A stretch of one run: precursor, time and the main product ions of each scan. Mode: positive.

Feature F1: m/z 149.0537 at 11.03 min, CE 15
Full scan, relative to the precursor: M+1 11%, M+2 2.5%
149.052 30
118.991 8
111.072 10
105.062 8
105.027 100
100.950 12
93.049 10
78.034 10
77.033 9
66.047 11

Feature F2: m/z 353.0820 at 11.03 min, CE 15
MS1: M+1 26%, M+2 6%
325.213 25
293.187 29
269.070 15
255.169 100
201.074 16
195.022 16
189.166 53
185.003 43
179.032 51
150.045 15

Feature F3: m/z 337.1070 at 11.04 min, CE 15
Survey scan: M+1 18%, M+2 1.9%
337.105 100
321.926 9
306.379 8
302.747 7
301.810 7
258.747 8
200.946 8
180.078 9
133.950 7
74.899 10

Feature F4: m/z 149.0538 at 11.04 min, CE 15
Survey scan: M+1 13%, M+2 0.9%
149.053 22
122.108 23
115.959 11
106.030 22
105.026 100
104.938 44
77.033 40
77.029 19

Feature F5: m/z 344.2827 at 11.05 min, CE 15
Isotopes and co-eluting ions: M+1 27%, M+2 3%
344.283 100
329.302 18
286.181 18
193.078 21
181.024 20
177.081 16
152.880 17
101.035 20
88.963 18
85.022 54

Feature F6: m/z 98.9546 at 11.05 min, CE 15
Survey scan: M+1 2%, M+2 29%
83.206 100

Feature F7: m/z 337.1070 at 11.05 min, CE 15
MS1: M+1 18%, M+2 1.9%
337.107 100
272.848 4
257.919 5
252.837 7
239.174 4
226.024 4
223.022 6
123.071 6
119.076 3
101.014 4

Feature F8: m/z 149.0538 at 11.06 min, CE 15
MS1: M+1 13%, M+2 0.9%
149.053 78
137.083 38
125.995 100
122.068 20
105.027 80
77.032 26

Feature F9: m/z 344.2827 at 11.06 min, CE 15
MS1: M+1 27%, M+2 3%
344.282 100
328.967 34
285.198 23
215.862 34
209.127 34
184.914 23
184.858 27
173.892 50
171.076 62
85.093 22

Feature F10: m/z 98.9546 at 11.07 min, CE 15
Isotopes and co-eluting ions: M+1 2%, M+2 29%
72.472 100

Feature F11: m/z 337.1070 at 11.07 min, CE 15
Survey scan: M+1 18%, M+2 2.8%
337.107 100
319.234 13
256.854 21
251.740 12
249.272 20
201.129 14
193.085 15
149.092 24
142.010 37
122.039 12

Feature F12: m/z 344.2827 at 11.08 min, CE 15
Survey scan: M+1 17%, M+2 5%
344.284 39
337.755 16
285.207 25
285.051 15
282.285 32
198.098 23
154.927 18
149.078 15
85.021 100
84.075 14

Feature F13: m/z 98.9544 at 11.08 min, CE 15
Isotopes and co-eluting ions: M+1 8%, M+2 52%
56.107 100

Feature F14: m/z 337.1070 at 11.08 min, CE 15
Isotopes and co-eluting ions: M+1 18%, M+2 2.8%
337.106 100
306.090 35
273.859 13
236.828 26
224.083 22
196.827 16
175.070 20
164.850 25
144.859 20
143.078 20

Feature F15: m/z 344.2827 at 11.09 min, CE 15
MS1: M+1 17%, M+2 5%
344.287 89
301.046 59
284.111 70
283.166 40
263.835 35
254.084 64
234.219 44
115.973 61
85.021 100
71.041 62

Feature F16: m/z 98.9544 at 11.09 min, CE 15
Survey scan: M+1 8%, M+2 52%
53.575 100

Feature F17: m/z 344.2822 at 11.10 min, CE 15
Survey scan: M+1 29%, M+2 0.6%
344.282 100
315.951 19
303.949 18
249.268 20
235.108 25
229.063 17
208.971 16
133.922 20
86.026 22
85.020 17

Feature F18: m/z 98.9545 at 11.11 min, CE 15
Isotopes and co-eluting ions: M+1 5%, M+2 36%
57.249 100

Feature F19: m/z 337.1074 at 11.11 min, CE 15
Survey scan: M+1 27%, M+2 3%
337.106 100
332.839 42
328.333 22
249.885 21
249.106 23
235.873 21
231.021 35
167.079 30
159.967 33
149.123 25

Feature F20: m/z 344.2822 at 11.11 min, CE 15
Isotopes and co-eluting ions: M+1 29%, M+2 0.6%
344.279 100
301.113 16
260.097 24
245.793 18
229.073 49
155.079 16
144.095 15
119.083 34
114.944 19
85.022 64

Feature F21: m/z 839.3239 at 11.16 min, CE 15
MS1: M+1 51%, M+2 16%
839.324 100
786.749 2
684.743 1
637.208 2
556.643 2
518.517 1
516.240 2
486.409 1
418.417 1
393.892 1

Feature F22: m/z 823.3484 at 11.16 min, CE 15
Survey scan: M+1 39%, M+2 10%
823.350 100
752.324 7
751.321 15
736.132 1
711.282 1
680.304 1
679.294 4
369.883 1
287.187 1
113.052 4

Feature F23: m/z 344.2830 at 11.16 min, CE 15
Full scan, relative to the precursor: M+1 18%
344.283 100
321.342 17
285.209 26
241.131 32
233.948 14
193.914 14
167.067 13
163.111 22
158.885 17
85.020 84

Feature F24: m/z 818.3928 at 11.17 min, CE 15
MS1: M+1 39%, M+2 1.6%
818.395 100
785.349 15
784.357 16
783.352 31
729.351 12
712.332 12
291.124 16
173.089 37
113.055 16
113.051 33

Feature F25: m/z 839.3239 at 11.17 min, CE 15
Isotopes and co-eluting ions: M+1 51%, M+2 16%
839.324 100
828.603 1
771.405 1
767.297 2
757.744 1
756.204 1
751.322 1
644.094 1
555.378 2
489.242 1

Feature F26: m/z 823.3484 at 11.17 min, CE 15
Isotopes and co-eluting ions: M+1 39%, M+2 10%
823.347 100
753.336 1
752.327 4
751.320 14
712.289 1
712.044 1
711.290 1
679.298 10
639.265 1
113.053 1

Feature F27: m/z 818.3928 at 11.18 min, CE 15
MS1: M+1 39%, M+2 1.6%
818.398 55
818.384 81
784.351 42
783.355 56
769.736 65
729.353 45
729.332 89
173.093 54
133.059 36
113.054 100

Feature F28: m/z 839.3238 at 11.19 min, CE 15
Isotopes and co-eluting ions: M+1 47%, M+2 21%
839.323 100
830.092 2
817.933 2
775.298 2
610.833 2
399.839 2
340.912 2
301.203 2
280.100 2
111.058 2

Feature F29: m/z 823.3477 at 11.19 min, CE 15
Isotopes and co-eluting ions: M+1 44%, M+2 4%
823.348 100
752.331 7
751.327 11
751.306 3
711.283 4
698.150 2
679.302 2
679.285 2
575.189 3
225.110 3

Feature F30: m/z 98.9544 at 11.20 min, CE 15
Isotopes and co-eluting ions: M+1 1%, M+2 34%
80.966 100

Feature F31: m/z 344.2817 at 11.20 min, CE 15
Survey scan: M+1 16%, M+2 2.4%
344.280 100
331.045 53
286.210 24
283.267 12
227.164 19
194.956 19
186.011 12
168.023 12
144.098 33
60.073 26

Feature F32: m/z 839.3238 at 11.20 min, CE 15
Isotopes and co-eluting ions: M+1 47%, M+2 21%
839.325 100
724.710 1
678.766 1
671.201 1
552.179 1
470.827 1
423.120 1
264.015 2
227.198 1
152.131 1

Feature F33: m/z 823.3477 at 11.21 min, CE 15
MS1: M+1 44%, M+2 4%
823.357 75
823.343 100
752.335 3
752.318 5
751.324 37
711.296 4
679.306 6
640.268 3
492.367 3
398.010 6

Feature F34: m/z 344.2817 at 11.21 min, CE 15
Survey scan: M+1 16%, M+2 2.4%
344.282 100
325.221 14
293.189 28
284.292 13
269.094 20
246.059 19
240.896 13
123.076 32
118.913 14
111.862 30

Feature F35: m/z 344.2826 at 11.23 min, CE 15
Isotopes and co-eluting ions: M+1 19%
344.288 100
297.032 23
280.123 9
267.246 15
247.996 16
216.834 13
205.094 17
146.923 12
138.957 16
85.021 63

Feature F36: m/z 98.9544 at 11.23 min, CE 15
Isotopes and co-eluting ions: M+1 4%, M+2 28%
75.234 100

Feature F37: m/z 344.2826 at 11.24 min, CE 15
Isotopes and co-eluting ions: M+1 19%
344.280 100
327.143 18
306.126 8
305.044 7
303.154 7
301.090 9
230.104 9
144.095 8
88.070 15
85.021 22

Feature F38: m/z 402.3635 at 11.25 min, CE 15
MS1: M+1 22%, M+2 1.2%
402.366 11
402.358 6
285.266 3
284.267 16
283.263 100
133.096 3

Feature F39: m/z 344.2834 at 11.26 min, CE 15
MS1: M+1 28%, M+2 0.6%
344.282 100
326.260 12
234.897 18
223.115 10
187.035 15
185.091 25
183.064 13
162.096 22
119.079 20
85.021 44

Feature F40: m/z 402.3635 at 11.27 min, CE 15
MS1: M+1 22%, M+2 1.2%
402.368 24
320.759 2
285.267 3
284.268 28
283.876 3
283.860 2
283.262 100
279.223 2

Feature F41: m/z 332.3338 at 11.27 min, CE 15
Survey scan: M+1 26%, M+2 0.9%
332.334 100
314.090 11
292.871 9
241.267 12
240.271 18
240.264 19
207.004 12
203.998 13
125.091 11
91.048 12

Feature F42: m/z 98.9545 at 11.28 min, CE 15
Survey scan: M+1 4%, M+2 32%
69.769 100

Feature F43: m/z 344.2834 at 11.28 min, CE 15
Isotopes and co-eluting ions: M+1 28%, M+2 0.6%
344.282 100
285.204 17
269.097 20
255.110 29
208.939 17
197.123 17
177.157 23
171.852 14
128.867 18
85.021 67

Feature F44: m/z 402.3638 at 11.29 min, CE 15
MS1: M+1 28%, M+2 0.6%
402.362 15
398.791 7
392.399 5
332.039 5
285.272 8
284.268 16
284.261 14
283.262 100
174.140 5
117.934 6

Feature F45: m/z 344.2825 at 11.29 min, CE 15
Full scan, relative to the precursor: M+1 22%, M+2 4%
344.282 86
288.094 21
286.210 32
285.207 41
255.141 23
235.072 29
228.182 19
198.963 22
144.094 21
85.020 100

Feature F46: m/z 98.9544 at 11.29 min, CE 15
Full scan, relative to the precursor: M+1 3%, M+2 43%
76.022 34
53.796 100

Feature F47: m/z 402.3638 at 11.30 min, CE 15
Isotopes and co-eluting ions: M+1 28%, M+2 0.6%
365.352 3
363.046 3
322.141 3
292.830 3
291.093 3
289.139 2
284.273 6
283.264 100
252.080 2
97.094 4

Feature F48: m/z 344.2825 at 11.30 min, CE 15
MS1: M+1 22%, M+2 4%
344.287 78
285.202 100
244.886 50
241.237 89
236.077 43
209.105 47
174.971 68
172.876 47
105.010 41
84.074 53

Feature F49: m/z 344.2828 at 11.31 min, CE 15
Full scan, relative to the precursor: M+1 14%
344.281 100
323.990 91
243.206 66
176.093 46
161.131 51
157.092 56
115.957 45
113.979 37
89.926 36
85.020 64

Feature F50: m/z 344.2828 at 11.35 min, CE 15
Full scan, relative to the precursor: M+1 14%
344.285 100
344.279 42
216.830 27
201.030 58
200.801 45
185.887 24
180.192 55
171.874 33
88.068 36
85.020 94

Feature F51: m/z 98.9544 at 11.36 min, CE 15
89.887 24
87.930 22
74.887 32
69.987 100
68.086 24
61.911 33

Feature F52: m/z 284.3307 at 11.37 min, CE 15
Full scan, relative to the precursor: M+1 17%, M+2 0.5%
284.330 100
240.206 6
226.061 6
222.037 5
213.014 5
212.149 5
202.855 10
197.040 8
174.853 7
98.979 7

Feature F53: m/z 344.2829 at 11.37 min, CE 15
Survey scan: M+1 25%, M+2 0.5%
344.287 100
309.165 34
300.214 20
286.210 30
278.142 57
246.061 39
220.048 25
205.803 21
85.020 53
85.001 22

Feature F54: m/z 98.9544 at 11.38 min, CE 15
80.967 100

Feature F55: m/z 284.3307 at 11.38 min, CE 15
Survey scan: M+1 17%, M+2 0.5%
284.331 100
253.106 9
239.052 5
235.051 8
213.035 8
174.856 8
167.084 7
165.065 5
133.040 7
103.960 6

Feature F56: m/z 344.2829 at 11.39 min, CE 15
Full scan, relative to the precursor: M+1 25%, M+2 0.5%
344.284 100
329.192 24
260.033 27
167.989 42
157.882 26
142.069 41
120.953 32
95.076 48
91.049 49
85.021 92

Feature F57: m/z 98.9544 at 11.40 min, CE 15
63.691 100

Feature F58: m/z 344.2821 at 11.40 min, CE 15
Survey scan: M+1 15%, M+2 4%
344.286 96
344.279 100
291.247 37
240.233 59
233.148 36
183.887 49
170.863 63
158.991 36
150.990 68
147.916 55

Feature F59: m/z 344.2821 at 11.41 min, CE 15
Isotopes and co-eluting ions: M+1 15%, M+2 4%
344.286 85
344.278 100
326.023 51
255.083 60
233.884 44
227.122 54
129.072 83
111.038 45
95.078 39
85.020 54

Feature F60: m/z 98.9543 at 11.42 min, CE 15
97.093 100
87.464 49

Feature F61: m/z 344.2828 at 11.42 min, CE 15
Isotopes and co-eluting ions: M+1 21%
344.280 100
304.906 16
285.213 14
270.952 18
221.834 14
184.916 12
168.015 17
131.874 13
103.030 18
85.022 42

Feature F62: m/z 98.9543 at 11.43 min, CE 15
90.880 100

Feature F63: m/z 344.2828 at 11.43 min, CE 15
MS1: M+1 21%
344.286 100
344.279 26
300.083 13
242.053 10
231.250 9
226.988 11
225.117 13
208.082 15
199.107 17
179.077 9

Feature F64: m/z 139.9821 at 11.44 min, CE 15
100.951 100

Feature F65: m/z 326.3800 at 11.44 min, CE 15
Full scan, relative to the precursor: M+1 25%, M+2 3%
326.380 100
310.316 4
273.938 3
269.060 3
265.149 3
215.024 5
187.220 4
186.217 12
152.056 7
76.895 3

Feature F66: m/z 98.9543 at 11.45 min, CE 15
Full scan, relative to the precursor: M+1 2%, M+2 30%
94.914 100

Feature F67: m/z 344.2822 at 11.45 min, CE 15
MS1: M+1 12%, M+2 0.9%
344.283 63
327.113 29
314.844 52
254.850 25
241.788 23
217.839 23
192.013 27
163.019 32
152.080 44
85.022 100

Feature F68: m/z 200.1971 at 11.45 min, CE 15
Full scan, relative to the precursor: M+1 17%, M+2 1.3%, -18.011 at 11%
200.200 79
200.194 81
174.089 68
159.048 100
143.099 49
142.105 41
142.097 59
134.989 54
128.057 38
95.077 47

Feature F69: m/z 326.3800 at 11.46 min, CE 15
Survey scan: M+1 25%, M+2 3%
326.381 100
251.045 11
229.097 9
228.090 8
216.027 7
215.022 28
186.216 21
168.054 7
153.062 15
152.056 45

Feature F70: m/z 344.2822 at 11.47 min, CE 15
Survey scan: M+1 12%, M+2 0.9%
344.286 54
303.105 58
286.223 43
285.205 43
250.889 100
228.126 58
217.858 49
198.082 58
85.023 59
85.019 60

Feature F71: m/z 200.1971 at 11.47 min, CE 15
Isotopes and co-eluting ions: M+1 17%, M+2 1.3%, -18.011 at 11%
182.131 54
160.047 35
145.083 37
142.093 42
142.071 100
141.098 32
131.082 27
102.086 59
97.057 26
86.088 28

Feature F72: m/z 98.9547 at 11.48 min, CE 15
94.876 100

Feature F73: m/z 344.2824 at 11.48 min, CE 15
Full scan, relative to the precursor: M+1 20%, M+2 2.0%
344.283 100
340.759 18
304.731 20
287.158 25
285.206 52
242.835 18
191.886 30
183.171 38
85.021 94
72.929 22

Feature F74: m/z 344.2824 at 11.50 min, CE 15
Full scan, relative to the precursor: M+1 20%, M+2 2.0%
344.287 96
276.897 45
255.866 23
208.035 21
171.071 23
165.048 21
144.098 64
128.865 29
85.021 100
82.056 21

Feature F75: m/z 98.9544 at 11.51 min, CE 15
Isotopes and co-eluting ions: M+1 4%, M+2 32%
86.862 100
52.840 65

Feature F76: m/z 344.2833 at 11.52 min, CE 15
344.284 100
246.860 9
243.125 9
237.127 15
236.887 14
157.940 8
157.100 9
144.095 11
143.081 14
85.021 21

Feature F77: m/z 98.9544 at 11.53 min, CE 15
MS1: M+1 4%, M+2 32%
83.349 100
71.187 46

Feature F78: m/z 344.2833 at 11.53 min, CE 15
344.278 78
285.206 33
266.147 52
262.854 42
245.026 46
201.887 48
181.087 54
167.061 64
143.986 29
85.021 100

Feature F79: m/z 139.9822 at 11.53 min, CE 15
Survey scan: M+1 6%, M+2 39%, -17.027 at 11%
98.953 100

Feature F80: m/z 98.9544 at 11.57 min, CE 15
78.502 100

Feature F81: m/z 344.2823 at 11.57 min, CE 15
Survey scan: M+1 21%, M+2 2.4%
344.284 66
285.203 50
284.997 59
163.074 38
155.082 54
130.066 38
116.152 51
98.954 100
89.052 35
71.077 95

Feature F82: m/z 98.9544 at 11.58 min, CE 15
81.250 100

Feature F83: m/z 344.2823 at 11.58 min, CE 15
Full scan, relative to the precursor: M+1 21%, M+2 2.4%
344.286 100
344.278 55
285.213 58
272.071 47
230.090 52
199.103 46
163.067 57
151.107 81
138.121 45
85.021 81

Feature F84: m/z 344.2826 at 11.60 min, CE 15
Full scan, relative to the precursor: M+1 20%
344.288 80
336.158 49
325.220 51
319.095 57
311.147 46
285.204 100
280.188 85
266.162 48
233.131 46
199.097 71

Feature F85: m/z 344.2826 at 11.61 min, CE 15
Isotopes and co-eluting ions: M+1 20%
315.084 26
302.073 29
285.209 44
214.114 58
196.115 47
178.075 89
166.054 29
144.095 100
91.047 40
85.022 40

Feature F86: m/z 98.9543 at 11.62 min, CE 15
81.584 79
79.416 100

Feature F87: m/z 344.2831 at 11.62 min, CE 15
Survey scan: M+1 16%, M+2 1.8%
344.284 100
329.899 43
236.078 50
217.189 29
215.176 34
212.081 30
191.207 26
141.031 21
120.049 21
85.022 31

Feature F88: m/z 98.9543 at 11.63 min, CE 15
98.979 100

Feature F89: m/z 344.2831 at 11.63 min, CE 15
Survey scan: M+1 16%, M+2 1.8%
344.281 88
285.130 27
225.115 37
193.901 56
175.916 26
174.858 22
174.086 45
170.104 27
109.092 27
85.020 100

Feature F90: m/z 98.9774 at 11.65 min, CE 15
98.978 100
80.965 17
53.432 31

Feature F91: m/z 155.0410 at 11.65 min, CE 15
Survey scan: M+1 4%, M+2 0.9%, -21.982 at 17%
108.953 100

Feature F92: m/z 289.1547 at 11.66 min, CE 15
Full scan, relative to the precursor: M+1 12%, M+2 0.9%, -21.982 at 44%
271.204 69
266.323 71
216.071 75
193.114 97
193.096 52
185.036 52
181.097 63
156.089 63
133.043 100
102.961 63

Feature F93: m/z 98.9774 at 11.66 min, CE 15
98.977 100

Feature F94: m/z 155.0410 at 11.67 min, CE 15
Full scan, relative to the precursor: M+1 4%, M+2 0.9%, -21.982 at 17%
115.886 100
93.063 73
92.849 96

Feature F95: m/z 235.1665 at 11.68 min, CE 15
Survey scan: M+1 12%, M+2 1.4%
235.167 82
201.227 13
194.955 11
179.102 100
159.099 12
142.130 13
120.060 11
114.141 11
96.030 9
92.883 15

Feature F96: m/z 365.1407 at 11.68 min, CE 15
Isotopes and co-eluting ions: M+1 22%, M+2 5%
365.140 100
325.146 13
323.135 10
309.004 12
253.101 9
215.019 9
198.123 12
187.129 9
127.000 10
80.891 25

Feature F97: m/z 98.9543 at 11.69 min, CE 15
68.130 100

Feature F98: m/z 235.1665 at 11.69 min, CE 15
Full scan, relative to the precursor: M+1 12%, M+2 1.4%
235.165 100
193.097 10
179.102 54
163.070 11
152.054 8
147.020 9
136.076 8
123.040 12
106.068 10
81.064 26

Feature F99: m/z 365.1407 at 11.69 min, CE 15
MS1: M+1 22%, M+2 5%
365.141 100
323.130 11
307.131 9
283.981 17
204.085 9
203.009 9
165.031 13
134.982 11
125.027 14
97.025 13

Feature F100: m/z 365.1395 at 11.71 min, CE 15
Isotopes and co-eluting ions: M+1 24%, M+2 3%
365.135 100
352.798 16
318.309 21
268.143 19
163.982 16
156.975 22
152.992 18
125.126 17
79.048 18
68.086 21

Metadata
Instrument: Waters SYNAPT G2-S
